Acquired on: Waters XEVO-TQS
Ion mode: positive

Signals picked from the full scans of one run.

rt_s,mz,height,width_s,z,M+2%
54,117.793,1.5e7,19,-,-
70,164.145,4.8e7,66,-,-
70,166.066,3.2e7,66,-,-
70,165.810,2.9e7,66,-,-
70,181.175,2.5e7,76,-,-
70,180.791,2.4e7,79,-,-
70,180.727,2.3e7,73,-,-
70,181.239,2.3e7,76,-,-
70,180.599,2.0e7,70,-,-
70,205.055,1.7e7,70,-,-
70,182.712,1.4e7,63,-,-
70,182.263,1.1e7,76,-,-
70,185.977,7.0e6,63,-,-
70,222.916,6.8e6,57,-,-
70,252.237,6.8e6,51,-,-
70,206.527,6.2e6,57,-,-
73,163.953,5.3e7,66,-,-
73,163.761,5.2e7,63,-,-
73,163.825,4.9e7,63,-,-
73,164.081,4.9e7,66,-,-
73,164.017,4.7e7,66,-,-
73,163.697,4.6e7,66,-,-
73,164.209,4.1e7,70,-,-
73,163.633,4.0e7,70,-,-
73,163.569,3.7e7,66,-,-
73,163.505,3.3e7,63,-,-
73,181.047,2.9e7,70,-,-
73,180.983,2.9e7,79,-,-
73,164.273,2.8e7,66,-,-
73,166.130,2.8e7,70,-,-
73,165.682,2.5e7,66,-,-
73,180.855,2.4e7,79,-,-
73,180.663,2.1e7,76,-,-
73,198.909,2.1e7,76,-,-
73,167.667,2.1e7,66,-,-
73,167.859,2.0e7,66,-,-
73,168.179,1.7e7,66,-,-
73,204.927,1.6e7,63,-,-
73,204.799,1.6e7,66,-,-
73,204.735,1.5e7,70,-,-
73,180.535,1.4e7,70,-,-
73,139.497,1.3e7,76,-,-
73,252.109,7.5e6,60,-,-
73,181.431,6.9e6,73,-,-
73,251.853,6.8e6,66,-,-
73,165.106,6.5e6,73,-,-
76,166.002,2.8e7,70,-,-
76,210.689,7.4e6,54,-,-
76,208.064,6.4e6,47,-,-
76,223.044,6.2e6,66,-,-
79,165.746,2.8e7,70,-,-
79,199.101,2.3e7,70,-,-
79,157.679,2.1e7,73,-,-
79,208.960,8.6e6,63,-,-
79,210.881,7.6e6,66,-,-
79,210.625,6.5e6,63,-,-
82,199.165,2.4e7,66,-,-
82,198.973,2.2e7,70,-,-
82,158.127,2.1e7,73,-,-
82,158.063,2.0e7,73,-,-
82,157.871,2.0e7,73,-,-
82,199.229,1.8e7,66,-,-
82,198.717,1.8e7,73,-,-
82,333.603,1.6e7,70,-,-
82,182.199,1.4e7,76,-,-
82,305.244,8.2e6,66,-,-
82,333.731,7.0e6,57,-,-
85,199.037,2.4e7,73,-,-
85,157.999,2.2e7,73,-,-
85,303.964,2.2e7,63,-,-
85,198.845,2.0e7,73,-,-
85,157.935,1.9e7,73,-,-
85,157.615,1.6e7,76,-,-
85,199.293,1.5e7,73,-,-
85,158.319,1.1e7,73,-,-
89,139.817,3.3e7,82,-,-
89,181.111,2.6e7,76,-,-
92,140.073,3.7e7,76,-,-
92,139.881,3.6e7,79,-,-
92,140.137,3.6e7,79,-,-
92,139.689,3.3e7,76,-,-
92,140.201,3.0e7,79,-,-
92,139.561,2.2e7,82,-,-
92,198.781,2.0e7,70,-,-
92,305.052,7.8e6,60,-,-
95,139.753,3.4e7,79,-,-
95,139.625,2.8e7,76,-,-
98,139.945,3.4e7,76,-,-
98,140.329,1.6e7,76,-,-
98,359.978,1.3e7,73,-,-
101,333.155,3.0e7,66,-,-
101,332.707,2.9e7,63,-,-
101,304.668,8.5e6,60,-,-
104,332.579,6.6e7,70,-,-
104,331.811,6.1e7,73,-,-
104,331.747,4.1e7,63,-,-
104,332.899,2.5e7,70,-,-
104,331.683,1.6e7,60,-,-
104,181.303,1.5e7,73,-,-
104,305.372,7.5e6,60,-,-
104,304.924,7.1e6,54,-,-
108,332.643,4.5e7,73,-,-
108,333.027,2.7e7,66,-,-
108,180.919,2.7e7,76,-,-
108,304.412,2.4e7,66,-,-
108,303.772,1.4e7,63,-,-
108,359.914,1.2e7,70,-,-
108,360.746,6.5e6,63,-,-
111,304.476,2.4e7,63,-,-
111,303.900,2.2e7,63,-,-
111,360.234,1.5e7,66,-,-
111,360.554,1.3e7,66,-,-
114,333.411,2.8e7,70,-,-
114,304.348,2.6e7,66,-,-
114,304.284,2.5e7,66,-,-
114,359.786,9.4e6,60,-,-
114,360.682,7.9e6,63,-,-
114,303.708,7.4e6,60,-,-
114,304.732,6.4e6,63,-,-
114,178.870,6.2e6,79,-,-
114,333.795,6.1e6,60,-,-
117,332.131,1.1e8,70,-,-
117,332.195,1.0e8,73,-,-
117,332.003,9.6e7,73,-,-
117,332.067,9.4e7,70,-,-
117,332.451,9.3e7,76,-,-
117,331.939,8.6e7,66,-,-
117,332.515,8.4e7,66,-,-
117,333.347,3.2e7,70,-,-
117,333.091,2.8e7,63,-,-
117,304.092,2.6e7,63,-,-
117,304.156,2.6e7,66,-,-
117,304.220,2.6e7,66,-,-
117,333.475,2.5e7,63,-,-
117,332.963,2.5e7,73,-,-
117,140.265,2.4e7,73,-,-
117,332.835,2.4e7,66,-,-
117,360.170,1.6e7,70,-,-
117,360.106,1.5e7,63,-,-
117,360.426,1.4e7,66,-,-
117,360.042,1.3e7,79,-,-
117,359.850,1.1e7,66,-,-
120,332.323,1.0e8,70,-,-
120,332.387,1.0e8,66,-,-
120,333.283,2.7e7,63,-,-
120,304.028,2.6e7,66,-,-
120,304.540,2.0e7,66,-,-
120,360.362,1.6e7,66,-,-
120,360.490,1.4e7,66,-,-
120,333.667,1.2e7,60,-,-
120,305.308,7.9e6,60,-,-
120,304.860,7.6e6,60,-,-
120,361.194,6.7e6,63,-,-
120,360.874,6.4e6,57,-,-
123,332.259,1.1e8,70,-,-
123,331.875,7.6e7,70,-,-
123,333.219,2.9e7,66,-,-
123,332.771,2.3e7,66,-,-
123,333.539,2.3e7,66,-,-
123,360.298,1.6e7,70,-,-
123,360.618,1.0e7,70,-,-
123,305.180,8.8e6,63,-,-
123,304.988,7.0e6,60,-,-
127,537.229,8.3e6,70,-,-
127,305.500,7.8e6,60,-,-
133,136.104,6.6e7,16,-,-
133,136.168,6.4e7,16,-,-
133,135.911,6.1e7,16,-,-
133,135.975,6.0e7,16,-,-
133,135.847,6.0e7,16,-,-
133,136.040,5.7e7,19,-,-
133,136.232,5.6e7,16,-,-
133,135.783,5.5e7,16,-,-
133,136.296,5.0e7,16,-,-
133,135.719,4.8e7,16,-,-
133,135.655,4.5e7,16,-,-
133,136.360,3.4e7,16,-,-
133,135.591,3.0e7,16,-,-
133,136.424,1.9e7,13,-,-
133,135.527,1.1e7,13,-,-
133,136.488,6.5e6,13,-,-
136,137.256,6.2e6,13,-,-
184,537.742,1.9e7,25,-,-
184,537.869,1.9e7,19,-,-
184,537.613,1.9e7,16,-,-
184,537.805,1.8e7,19,-,-
184,537.485,1.8e7,19,-,-
184,537.421,1.7e7,22,-,-
184,537.677,1.7e7,19,-,-
184,537.549,1.6e7,28,-,-
184,537.357,1.5e7,19,-,-
184,537.934,1.5e7,28,-,-
184,537.293,1.4e7,19,-,-
184,135.911,1.4e7,9,-,-
184,135.975,1.3e7,9,-,-
184,537.998,1.3e7,25,-,-
184,136.104,1.3e7,9,-,-
184,135.847,1.3e7,9,-,-
184,136.232,1.2e7,9,-,-
184,538.061,1.1e7,38,-,-
